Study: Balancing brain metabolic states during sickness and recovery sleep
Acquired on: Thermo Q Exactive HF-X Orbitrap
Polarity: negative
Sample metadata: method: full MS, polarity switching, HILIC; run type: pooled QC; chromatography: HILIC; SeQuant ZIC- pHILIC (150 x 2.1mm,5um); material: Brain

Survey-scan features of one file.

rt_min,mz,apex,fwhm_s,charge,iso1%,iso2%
5.44,184.063,3.8e5,7,-,-,-
5.44,213.089,3.8e5,5,-,-,-
5.44,174.079,3.8e5,3,-,-,-
5.44,146.036,3.7e5,5,-,-,-
5.44,97.041,3.6e5,5,-,-,-
5.44,148.063,3.5e5,6,-,-,-
5.44,81.046,3.5e5,5,-,-,-
5.44,174.067,3.5e5,5,-,-,-
5.44,127.051,3.4e5,5,-,-,-
5.44,154.062,3.4e5,7,-,-,-
5.44,190.073,3.3e5,5,-,-,-
5.44,152.046,3.3e5,6,-,-,-
5.44,164.083,3.3e5,5,-,-,-
5.44,161.083,3.3e5,7,-,-,-
5.44,137.036,3.2e5,9,-,-,-
5.44,215.105,3.0e5,3,-,-,-
5.44,228.089,3.0e5,5,-,-,-
5.44,158.047,3.0e5,5,-,-,-
5.44,204.089,3.0e5,3,-,-,-
5.44,114.020,2.9e5,5,-,-,-
5.44,139.051,2.9e5,5,-,-,-
5.46,135.066,2.2e6,18,1,16,-
5.54,93.034,4.0e6,53,-,-,-
5.54,187.072,2.5e6,35,-,-,-
5.54,85.029,1.3e6,18,-,-,-
5.55,76.970,5.9e5,28,-,-,-
5.57,129.092,2.8e6,10,-,-,-
5.61,166.994,1.0e6,16,-,-,-
5.63,123.022,3.9e5,16,-,-,-
5.65,121.029,4.3e6,18,-,-,-
5.65,94.990,3.0e5,28,-,-,-
5.67,101.061,4.3e6,6,-,-,-
5.67,106.041,3.2e6,5,-,-,-
5.67,85.029,1.2e6,11,-,-,-
5.67,102.056,7.1e5,41,-,-,-
5.69,107.036,1.7e6,5,-,-,-
5.69,132.057,9.0e5,5,-,-,-
5.69,121.052,5.7e5,5,-,-,-
5.69,145.052,4.3e5,7,-,-,-
5.69,163.062,4.2e5,7,-,-,-
5.69,148.052,4.1e5,5,-,-,-
5.69,134.036,3.6e5,5,-,-,-
5.69,133.052,3.5e5,5,-,-,-
5.69,122.036,3.4e5,5,-,-,-
5.69,120.057,3.2e5,5,-,-,-
5.71,138.020,3.7e6,8,-,-,-
5.71,96.970,1.6e6,27,-,-,-
5.71,84.009,1.3e6,14,-,-,-
5.74,137.104,7.4e5,7,-,-,-
5.74,123.022,3.8e5,6,-,-,-
5.76,143.108,3.5e6,10,-,-,-
5.78,101.061,4.3e6,7,-,-,-
5.78,129.092,2.6e6,15,-,-,-
5.84,130.087,4.2e6,6,-,-,-
5.84,80.917,1.6e6,11,-,-,-
5.84,142.917,4.8e5,23,-,-,-
5.86,121.029,4.3e6,7,-,-,-
5.86,143.108,3.4e6,7,-,-,-
5.86,138.020,3.4e6,9,-,-,-
5.86,252.935,3.3e5,24,-,-,-
5.88,84.009,1.2e6,9,-,-,-
5.88,140.919,4.8e5,21,-,-,-
5.88,254.933,3.9e5,23,-,-,-
5.90,78.919,1.4e6,19,-,-,-
5.90,85.029,9.9e5,10,-,-,-
5.91,199.038,1.6e6,8,-,-,-
5.91,270.946,1.1e6,24,-,-,-
5.91,112.986,6.5e5,5,-,-,-
5.93,101.061,4.3e6,5,-,-,-
5.93,320.092,3.6e5,21,1,13,-
5.97,173.009,5.3e5,16,-,-,-
5.99,106.041,3.8e6,5,-,-,-
5.99,107.036,2.2e6,5,-,-,-
5.99,132.057,1.7e6,5,-,-,-
5.99,109.041,1.2e6,5,-,-,-
5.99,172.958,9.9e5,10,-,-,-
5.99,121.052,9.4e5,6,-,-,-
5.99,163.062,7.6e5,5,-,-,-
5.99,148.052,7.4e5,5,-,-,-
5.99,168.050,6.4e5,159,-,-,-
5.99,124.991,6.3e5,5,-,-,-
5.99,134.036,5.4e5,6,-,-,-
5.99,131.036,5.1e5,9,-,-,-
5.99,136.101,4.7e5,12,-,-,-
5.99,132.030,4.5e5,29,-,-,-
5.99,136.051,4.3e5,5,-,-,-
5.99,120.057,4.2e5,5,-,-,-
5.99,118.041,4.0e5,8,-,-,-
5.99,122.036,4.0e5,8,-,-,-
5.99,150.067,3.9e5,5,-,-,-
5.99,91.030,3.7e5,5,-,-,-
5.99,124.052,3.7e5,5,-,-,-
5.99,162.067,3.1e5,9,-,-,-
5.99,232.925,3.0e5,6,-,-,-
5.99,173.083,2.9e5,5,-,-,-
6.01,101.061,4.5e6,7,-,-,-
6.01,121.029,4.3e6,8,-,-,-
6.01,138.020,3.6e6,8,-,-,-
6.01,84.009,1.3e6,9,-,-,-
6.01,169.098,1.0e6,165,1,8,-
6.01,270.102,3.0e5,21,-,-,-
6.03,143.108,3.4e6,8,-,-,-
6.03,129.092,2.6e6,7,-,-,-
6.03,73.029,2.2e6,30,-,-,-
6.03,89.024,2.1e6,56,-,-,-
6.03,96.970,1.6e6,16,-,-,-
6.03,272.944,1.3e6,24,1,6,-
6.03,115.040,1.0e6,128,-,-,-
6.03,95.980,8.0e5,34,-,-,-
6.03,178.072,4.6e5,17,-,-,-
6.03,264.109,4.2e5,18,1,14,-
6.05,157.123,4.7e6,87,-,-,-
6.05,93.034,4.2e6,8,-,-,-
6.05,111.009,9.3e5,33,-,-,-
6.05,123.022,6.3e5,27,-,-,-
6.05,155.046,5.1e5,27,-,-,-
6.05,116.072,3.8e5,20,-,-,-
6.05,202.108,3.7e5,15,-,-,-
6.10,93.034,3.9e6,10,-,-,-
6.14,166.994,8.8e5,9,1,5,-
6.14,121.050,3.1e5,14,-,-,-
6.18,135.031,7.4e5,5,-,-,-
6.23,143.108,3.6e6,8,-,-,-
6.23,317.100,3.2e5,30,1,12,-
6.25,84.009,1.4e6,10,-,-,-
6.27,129.092,2.7e6,15,-,-,-
6.27,174.957,7.7e5,26,-,-,-
6.29,135.031,2.6e6,10,1,6,-
6.29,166.994,1.2e6,12,-,-,-
6.29,478.161,8.3e5,14,1,19,-
6.31,138.020,3.6e6,20,-,-,-
6.31,535.154,4.8e5,10,1,21,-
6.31,268.071,4.6e5,12,-,-,-
6.31,107.036,4.2e5,8,-,-,-
6.33,87.045,3.6e6,50,-,-,-
6.33,73.029,2.1e6,35,-,-,-
6.33,76.970,7.9e5,43,-,-,-
6.35,101.061,4.5e6,18,-,-,-
6.35,147.030,1.4e6,15,-,-,-
6.35,85.029,1.1e6,16,-,-,-
6.35,254.015,4.1e5,35,-,-,-
6.35,449.024,4.1e5,15,-,-,-
6.35,350.109,3.2e5,28,-,-,-
6.40,154.057,2.1e6,5,-,-,-
6.40,166.994,1.3e6,18,-,-,-
6.40,111.009,1.2e6,16,-,-,-
6.40,102.056,7.7e5,37,-,-,-
6.42,121.029,4.4e6,59,-,-,-
6.42,87.009,9.9e5,23,-,-,-
6.42,95.980,9.8e5,15,-,-,-
6.44,157.123,4.7e6,81,-,-,-
6.44,101.061,4.6e6,28,-,-,-
6.44,147.030,1.5e6,8,-,-,-
6.44,84.009,1.3e6,11,-,-,-
6.44,170.997,1.1e6,55,-,-,-
6.44,391.065,6.8e5,25,1,12,-
6.44,96.977,6.4e5,79,-,-,-
6.44,383.047,3.3e5,35,-,-,-
6.44,389.049,3.0e5,25,-,-,-
6.46,105.019,4.5e5,36,-,-,-
6.50,163.061,1.8e6,12,1,7,-
6.50,390.134,6.9e5,9,1,17,-
6.50,94.990,3.5e5,17,-,-,-
6.50,123.902,3.4e5,24,-,-,-
6.52,148.044,2.5e6,14,1,5,4
6.53,154.057,4.6e6,12,-,-,-
6.53,123.022,6.3e5,21,-,-,-
6.55,95.980,9.7e5,51,-,-,-
6.55,174.957,9.7e5,19,-,-,-
6.57,208.934,8.5e5,6,-,-,-
6.59,147.030,1.6e6,7,-,-,-
6.61,143.108,3.5e6,12,-,-,-
6.61,152.996,1.0e6,32,-,-,-
6.61,76.970,8.8e5,23,-,-,-
6.61,78.959,5.3e5,54,-,-,-
6.61,226.012,4.0e5,9,-,-,-
6.63,138.020,3.5e6,9,-,-,-
6.63,85.029,9.8e5,11,-,-,-
6.63,96.977,6.9e5,14,-,-,-
6.63,123.022,5.9e5,34,-,-,-
6.63,222.098,4.8e5,15,1,11,-
6.65,196.065,1.4e6,8,-,-,-
6.67,173.057,5.3e5,12,-,-,-
6.67,258.075,5.1e5,14,-,-,-
6.69,129.092,2.4e6,5,-,-,-
6.69,372.971,1.1e6,69,-,-,-
6.70,371.974,2.9e5,42,-,-,-
6.72,135.030,4.5e6,14,-,-,-
6.72,85.029,9.4e5,7,-,-,-
6.74,489.239,4.0e5,9,1,24,-
6.78,138.020,3.5e6,8,-,-,-
6.78,174.957,1.3e6,11,-,-,-
6.82,143.108,3.1e6,19,-,-,-
6.82,196.065,2.4e6,10,-,-,-
6.82,165.019,1.7e6,29,1,10,-
6.82,187.097,1.1e6,8,1,10,-
6.82,93.045,3.1e5,9,-,-,-
6.85,203.083,3.2e6,10,1,13,6
6.87,242.078,1.5e6,11,1,9,-
6.89,196.065,2.6e6,5,1,8,-
